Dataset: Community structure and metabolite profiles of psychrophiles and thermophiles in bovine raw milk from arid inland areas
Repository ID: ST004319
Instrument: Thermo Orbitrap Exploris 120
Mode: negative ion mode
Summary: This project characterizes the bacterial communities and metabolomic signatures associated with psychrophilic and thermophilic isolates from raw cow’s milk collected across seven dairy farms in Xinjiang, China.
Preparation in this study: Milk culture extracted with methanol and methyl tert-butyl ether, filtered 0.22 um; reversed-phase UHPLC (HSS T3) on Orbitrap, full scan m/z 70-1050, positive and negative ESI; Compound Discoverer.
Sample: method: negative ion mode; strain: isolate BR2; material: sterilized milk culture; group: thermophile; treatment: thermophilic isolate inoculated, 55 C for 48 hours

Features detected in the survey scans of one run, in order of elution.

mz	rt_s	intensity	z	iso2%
125.0361	257	1.4e4	-	-
339.2297	258	1.2e5	1	-
101.0248	258	1.1e5	-	-
106.0415	258	2.1e4	-	-
439.1555	258	1.9e4	-	-
323.1875	258	5.9e4	1	-
230.9869	258	3.6e4	-	-
294.9831	259	2.4e4	-	-
253.1454	259	4.2e4	-	-
341.2456	259	2.1e4	-	-
130.0878	259	7.8e4	-	-
134.0252	259	7.3e4	-	-
464.9483	259	1.4e4	-	-
305.1769	259	1.3e4	-	-
101.0248	260	1.2e5	-	-
204.9470	260	2.0e4	-	-
194.9176	260	1.7e4	-	-
643.1902	260	1.3e4	-	-
467.2144	261	4.1e4	1	-
187.1344	261	2.4e4	-	-
459.1923	261	2.0e4	-	-
429.1598	261	5.7e4	1	-
459.0847	261	3.4e4	-	-
392.2301	261	2.3e4	-	-
397.2225	261	1.3e4	-	-
365.2110	261	2.8e4	-	-
397.2085	261	2.4e4	1	-
291.9278	261	2.2e4	-	-
130.0877	262	9.0e4	-	-
126.0313	262	1.4e4	-	-
533.2258	262	4.2e4	1	-
371.1357	262	1.3e5	1	-
361.1067	262	1.6e4	-	-
194.9178	263	1.7e4	-	-
349.0236	263	1.4e4	-	-
303.1459	263	1.6e5	1	-
403.0713	263	4.7e4	1	-
369.1233	263	1.6e4	-	-
201.0774	263	1.5e4	-	-
185.0825	264	1.2e5	1	-
101.0248	264	1.1e5	-	-
294.9830	264	3.3e4	-	-
241.1452	264	2.5e4	-	-
157.0875	264	2.0e4	-	-
285.2081	264	3.1e4	-	-
257.1766	264	2.1e4	-	-
180.0319	264	2.0e4	-	-
201.1138	264	1.4e4	-	-
238.0729	264	1.4e4	-	-
211.0470	265	1.3e4	-	-
327.2188	265	1.8e5	1	-
100.9340	265	1.1e5	-	-
307.1924	265	1.8e4	-	-
227.1659	265	1.4e4	-	-
144.0459	265	3.9e4	-	-
185.1188	266	1.3e4	-	-
289.0417	266	4.4e4	-	-
425.1285	266	2.2e4	-	-
423.0082	266	1.7e4	-	-
100.9340	266	1.5e5	-	-
379.1673	266	3.0e4	-	-
267.1609	266	1.3e4	-	-
123.9025	267	6.8e4	-	-
114.9891	267	1.8e4	-	-
277.1453	267	1.3e4	-	-
100.9340	267	1.7e5	-	-
130.0878	267	8.6e4	-	-
583.3619	267	4.1e4	1	-
210.0236	267	2.4e4	-	-
215.1659	267	1.9e4	-	-
257.1401	267	1.6e4	-	-
733.2012	267	1.3e4	-	-
225.1503	268	8.0e4	1	-
288.0447	268	6.2e4	-	-
345.0844	268	2.5e4	-	-
201.1502	268	1.5e4	-	-
144.0460	268	9.8e4	-	-
154.9476	268	2.5e4	-	-
102.9339	268	1.5e4	-	-
111.0204	268	6.6e4	-	-
469.0010	268	2.0e4	-	-
344.2191	268	1.6e4	-	-
295.1561	268	1.6e4	-	-
409.1781	269	3.5e4	-	-
221.0826	269	1.8e4	-	-
484.9785	269	1.6e4	-	-
298.2478	269	1.5e4	-	-
100.9340	269	1.3e5	-	-
335.0468	269	4.9e4	-	-
223.0291	269	2.8e4	-	-
213.1137	269	2.0e4	-	-
252.0741	269	2.8e4	-	-
404.9814	270	4.6e4	-	-
355.0205	270	4.0e4	-	-
461.0986	270	2.2e4	-	-
343.2135	270	1.8e4	-	-
211.1346	270	1.6e4	-	-
334.0513	270	8.8e4	-	-
350.0409	270	7.1e4	-	-
213.0563	270	4.3e4	-	-
388.9678	270	3.0e4	-	-
219.9845	270	1.9e4	-	-
490.9453	270	1.3e4	-	-
323.0222	270	1.7e5	1	44
100.9340	271	1.4e5	-	-
405.9818	271	1.5e4	-	-
386.9706	271	1.5e5	1	-
273.0446	271	3.2e4	-	-
280.9838	271	2.6e4	-	-
371.1391	271	2.1e4	-	-
427.1443	271	2.0e4	-	-
238.0728	271	1.8e4	-	-
539.1495	271	1.4e4	-	-
102.9339	271	1.3e4	-	-
236.9799	271	4.8e4	-	-
344.9798	271	4.6e4	-	-
417.0033	271	1.6e4	-	-
206.0624	272	9.6e4	2	-
523.0978	272	5.0e4	1	-
182.9892	272	2.7e4	-	-
212.0625	272	1.6e4	-	-
130.0878	273	9.6e4	-	-
118.9273	273	5.9e4	-	-
227.1660	273	2.1e4	-	-
279.1609	273	1.7e4	-	-
271.1924	274	2.5e4	-	-
285.1353	274	2.5e4	-	-
619.2631	274	6.2e4	1	-
194.9169	274	2.6e4	-	-
100.9340	275	1.7e5	-	-
337.7975	275	1.3e4	-	-
151.0406	275	3.1e4	-	-
241.1453	275	2.2e4	-	-
379.0772	275	1.5e4	-	-
101.0248	276	1.0e5	-	-
179.0355	276	2.4e4	-	-
269.0862	276	1.8e4	-	-
111.0092	276	1.5e4	-	-
329.2345	276	1.6e5	1	-
116.9341	276	1.6e4	-	-
116.9236	276	2.2e4	-	-
327.0633	277	2.5e4	-	-
263.0576	277	1.9e4	-	-
260.9423	277	1.3e4	-	-
348.2400	277	2.5e4	-	-
223.1346	277	9.0e4	1	-
226.9667	277	3.4e4	-	-
244.9088	277	1.5e4	-	-
246.9060	277	1.4e4	-	-
309.1717	278	8.6e4	1	-
219.0703	278	2.3e4	-	-
193.9115	278	1.4e4	-	-
123.9025	278	8.5e4	-	-
303.0044	278	1.8e4	-	-
223.0291	278	4.7e4	-	-
130.0878	278	8.9e4	1	-
213.1502	279	4.2e4	-	-
227.1295	279	1.9e4	-	-
213.0704	279	1.8e4	-	-
403.1047	279	1.5e4	-	-
593.1329	279	1.4e4	-	-
295.1925	279	1.4e4	-	-
196.9848	279	6.0e4	-	-
310.9898	279	4.9e4	-	-
116.9341	279	1.8e4	-	-
354.9582	279	1.6e4	-	-
215.1659	279	1.6e4	-	-
315.0522	279	1.4e4	-	-
209.1189	279	1.9e4	-	-
323.1875	280	4.2e4	1	-
777.2283	280	2.4e4	1	-
261.1173	280	1.5e4	-	-
421.1881	280	1.4e4	-	-
215.1293	280	1.3e4	-	-
123.9025	280	7.8e4	-	-
315.0219	280	6.2e4	-	-
323.0484	280	2.7e4	-	-
587.1107	281	6.3e4	1	-
507.1312	281	1.3e4	-	-
439.2171	281	1.9e4	-	-
300.0524	281	1.8e4	-	-
320.0430	281	1.5e4	-	-
248.0806	281	1.7e4	-	-
255.8812	281	1.5e4	-	-
297.2080	281	1.5e4	-	-
360.8678	281	1.4e4	-	-
150.0023	281	1.4e4	-	-
325.2031	282	8.1e4	-	-
353.0003	282	2.4e4	1	-
508.9558	282	1.4e4	-	-
316.0238	282	1.4e4	-	-
309.1716	282	1.3e5	1	-
394.9768	282	4.1e4	-	-
294.0991	282	2.9e4	-	-
330.2379	282	2.1e4	-	-
407.1178	282	1.5e4	-	-
143.9161	283	1.5e5	-	-
130.0878	283	9.9e4	-	-
269.1320	283	6.2e4	-	-
131.0717	283	1.4e4	-	-
